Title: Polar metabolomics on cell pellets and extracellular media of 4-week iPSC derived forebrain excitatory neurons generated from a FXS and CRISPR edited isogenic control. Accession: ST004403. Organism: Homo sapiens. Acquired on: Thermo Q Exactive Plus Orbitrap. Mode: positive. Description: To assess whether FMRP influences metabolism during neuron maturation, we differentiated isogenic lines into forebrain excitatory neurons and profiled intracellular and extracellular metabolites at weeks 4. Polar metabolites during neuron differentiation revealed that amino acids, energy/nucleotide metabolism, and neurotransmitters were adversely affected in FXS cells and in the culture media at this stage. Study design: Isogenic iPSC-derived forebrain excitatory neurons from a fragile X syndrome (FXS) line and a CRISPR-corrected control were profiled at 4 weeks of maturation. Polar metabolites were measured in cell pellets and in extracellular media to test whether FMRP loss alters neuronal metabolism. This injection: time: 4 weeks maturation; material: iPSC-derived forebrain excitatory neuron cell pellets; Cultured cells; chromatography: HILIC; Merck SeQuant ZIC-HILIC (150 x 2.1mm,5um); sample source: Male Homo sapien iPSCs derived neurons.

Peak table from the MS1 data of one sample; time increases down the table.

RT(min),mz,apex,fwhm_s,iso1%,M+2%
9.78,286.310,5.6e4,134,-,-
9.78,355.971,5.5e4,13,-,-
9.78,435.938,4.7e4,13,-,-
9.80,570.999,5.6e5,19,24,17
9.80,220.010,4.0e5,14,-,-
9.80,567.970,1.3e5,27,-,-
9.80,181.001,8.2e4,17,-,-
9.80,747.907,7.2e4,19,-,-
9.80,186.016,6.5e4,10,-,-
9.80,546.999,6.2e4,16,-,-
9.80,669.918,6.2e4,14,-,-
9.80,164.071,4.1e4,16,-,-
9.83,529.970,6.7e5,17,26,17
9.83,405.009,3.0e5,19,-,-
9.83,627.949,2.5e5,22,31,-
9.83,725.926,1.6e5,23,-,-
9.83,584.089,1.2e5,19,-,-
9.83,562.155,8.2e4,14,-,-
9.83,705.023,7.6e4,13,-,-
9.85,149.060,8.9e4,22,-,-
9.85,284.961,4.8e4,30,-,-
9.85,122.060,3.6e4,13,-,-
9.88,83.061,8.1e5,12,-,-
9.88,144.048,6.5e5,29,9,-
9.88,422.036,1.8e5,17,-,-
9.88,553.061,1.3e5,25,-,-
9.88,163.098,9.8e4,43,-,-
9.88,551.968,6.7e4,20,-,-
9.88,290.269,5.0e4,20,-,-
9.88,348.070,4.9e4,13,-,-
9.88,84.056,4.0e4,17,-,-
9.88,175.098,3.9e4,17,-,-
9.90,139.098,1.6e5,32,-,-
9.90,629.948,6.2e4,13,-,-
9.90,174.113,5.8e4,9,-,-
9.90,266.109,4.9e4,20,-,-
9.90,545.959,4.8e4,12,-,-
9.90,165.102,4.5e4,12,-,-
9.90,121.076,3.9e4,35,-,-
9.92,529.986,3.1e5,22,-,-
9.92,191.066,1.3e5,19,-,-
9.92,394.182,6.9e4,25,-,-
9.92,188.129,5.6e4,20,-,-
9.92,373.911,5.0e4,12,-,-
9.95,291.130,4.6e5,13,11,-
9.95,364.171,1.8e5,16,-,-
9.95,295.661,7.3e4,9,-,-
9.95,365.207,5.6e4,14,-,-
9.95,589.951,4.9e4,7,-,-
9.95,172.112,4.3e4,9,-,-
9.97,123.041,7.3e5,6,-,-
9.97,70.066,5.2e5,14,-,-
9.97,319.114,1.9e5,12,-,-
9.97,366.097,1.3e5,16,-,-
9.97,364.065,7.2e4,14,-,-
10.00,379.916,7.4e4,39,-,-
10.00,178.059,5.9e4,25,-,-
10.00,383.218,4.5e4,42,-,-
10.02,261.037,1.3e5,20,-,-
10.04,618.449,1.1e5,23,-,-
10.04,209.165,8.0e4,35,-,-
10.04,179.093,4.9e4,16,-,-
10.04,240.925,4.3e4,26,-,-
10.07,111.056,5.1e5,13,-,-
10.07,137.065,2.2e5,59,-,-
10.07,393.709,8.0e4,19,-,-
10.07,378.187,7.9e4,22,-,-
10.07,283.019,7.9e4,10,-,-
10.07,167.154,5.1e4,14,-,-
10.07,309.166,5.0e4,14,-,-
10.07,285.200,4.4e4,14,-,-
10.09,617.823,3.1e5,12,50,-
10.09,414.162,1.7e5,14,-,-
10.09,305.113,1.2e5,22,-,-
10.09,429.091,8.4e4,19,-,-
10.09,137.059,6.9e4,58,-,-
10.09,400.147,5.5e4,7,-,-
10.09,201.160,5.3e4,149,-,-
10.09,127.123,5.2e4,22,-,-
10.09,243.074,4.8e4,19,-,-
10.09,120.102,4.7e4,41,-,-
10.09,244.033,4.3e4,9,-,-
10.09,170.081,4.2e4,16,-,-
10.12,618.074,3.4e5,19,-,-
10.12,705.940,2.4e5,16,-,-
10.12,744.083,1.1e5,14,-,-
10.12,392.166,1.1e5,26,-,-
10.12,469.021,9.8e4,17,-,-
10.12,181.097,6.7e4,188,-,-
10.12,197.129,4.9e4,9,-,-
10.12,173.165,4.5e4,17,-,-
10.12,133.097,4.3e4,25,-,-
10.14,706.226,3.0e5,13,-,-
10.14,305.116,2.3e5,17,-,-
10.14,88.040,1.8e5,10,-,-
10.14,190.108,1.7e5,148,-,-
10.14,221.150,8.3e4,33,-,-
10.14,185.056,7.1e4,19,-,-
10.14,115.051,6.6e4,43,-,-
10.14,453.344,6.0e4,16,-,-
10.14,89.060,5.4e4,23,-,-
10.14,87.538,4.9e4,19,-,-
10.14,167.107,4.8e4,35,-,-
10.14,186.197,4.7e4,14,-,-
10.14,157.061,4.6e4,22,-,-
10.14,168.123,4.3e4,14,-,-
10.14,170.129,3.6e4,17,-,-
10.16,427.095,9.2e5,17,20,-
10.16,269.077,3.8e5,19,-,-
10.16,431.102,2.9e5,13,-,-
10.16,447.039,2.9e5,17,-,-
10.16,706.369,2.3e5,13,-,-
10.16,609.189,2.1e5,10,31,-
10.16,420.161,2.0e5,19,-,-
10.16,408.161,1.6e5,19,-,-
10.16,136.040,1.2e5,17,-,-
10.16,706.655,1.1e5,13,-,-
10.16,523.021,9.2e4,19,-,-
10.16,425.044,8.1e4,17,-,-
10.16,475.204,8.1e4,10,-,-
10.16,363.151,7.2e4,10,-,-
10.16,365.036,6.5e4,10,-,-
10.16,81.616,4.9e4,7,-,-
10.19,83.061,8.9e5,19,7,-
10.19,263.087,5.9e5,16,12,-
10.19,158.045,5.8e5,16,-,-
10.19,241.082,3.5e5,14,-,-
10.19,349.062,2.6e5,17,-,-
10.19,653.153,2.0e5,9,-,-
10.19,449.077,1.7e5,14,-,-
10.19,706.512,1.6e5,19,-,-
10.19,823.428,1.1e5,16,122,-
10.19,195.077,9.8e4,9,-,-
10.19,76.274,9.3e4,16,-,-
10.19,278.248,9.0e4,209,-,-
10.19,71.069,7.2e4,45,-,-
10.19,102.067,6.7e4,41,-,-
10.19,545.003,6.0e4,12,-,-
10.19,217.082,6.0e4,10,-,-
10.19,548.188,5.6e4,9,-,-
10.19,313.176,5.6e4,36,-,-
10.19,167.093,4.4e4,27,-,-
10.19,103.087,4.0e4,12,-,-
10.19,168.069,3.8e4,20,-,-
10.21,706.082,3.1e5,13,-,-
10.21,134.118,2.5e5,23,-,-
10.21,277.103,2.2e5,13,-,-
10.21,245.077,1.7e5,16,-,-
10.21,404.203,1.5e5,16,-,-
10.21,350.138,1.4e5,12,-,-
10.21,823.595,1.1e5,32,-,-
10.21,647.143,6.9e4,9,-,-
10.21,538.168,6.8e4,14,-,-
10.21,228.171,6.5e4,33,-,-
10.21,108.045,5.1e4,33,-,-
10.21,114.105,4.6e4,39,-,-
10.24,267.174,9.7e5,117,14,6
10.24,617.948,3.9e5,12,-,-
10.24,366.151,1.1e5,13,-,-
10.24,106.053,6.8e4,110,-,-
10.24,164.107,4.8e4,26,-,-
10.24,270.080,4.1e4,10,-,-
10.26,132.077,1.1e6,59,-,-
10.26,86.097,1.0e6,113,-,-
10.26,618.199,2.8e5,17,-,-
10.26,224.112,2.3e5,165,-,-
10.26,617.697,1.0e5,23,-,-
10.26,262.140,7.4e4,10,-,-
10.26,215.158,5.2e4,29,-,-
10.26,131.082,5.2e4,32,-,-
10.26,429.279,5.1e4,93,-,-
10.26,191.180,4.7e4,16,-,-
10.26,240.143,4.4e4,9,-,-
10.26,133.086,4.3e4,20,-,-
10.26,178.086,4.2e4,39,-,-
10.29,87.092,9.2e5,75,-,-
10.29,823.928,7.2e4,16,-,-
10.29,198.128,5.8e4,126,-,-
10.31,380.858,1.3e5,17,-,-
10.31,290.146,8.4e4,12,-,-
10.31,165.102,5.4e4,28,-,-
10.31,223.169,4.6e4,16,-,-
10.33,142.948,5.4e5,22,-,-
10.33,183.975,1.5e5,26,-,-
10.33,313.064,1.3e5,12,-,-
10.33,278.910,9.2e4,15,-,-
10.33,379.916,8.7e4,20,-,-
10.33,123.081,4.5e4,39,-,-
10.36,242.642,9.5e5,17,22,-
10.36,336.140,3.1e5,12,-,-
10.36,262.907,2.5e5,19,-,-
10.36,291.082,2.3e5,12,-,-
10.36,134.045,1.3e5,13,-,-
10.36,164.930,1.2e5,23,-,-
10.36,300.892,1.1e5,19,-,-
10.36,220.925,8.2e4,26,-,-
10.36,158.922,6.3e4,19,-,-
10.36,201.973,5.7e4,23,-,-
10.36,205.004,5.0e4,35,-,-
10.36,278.881,5.0e4,15,-,-
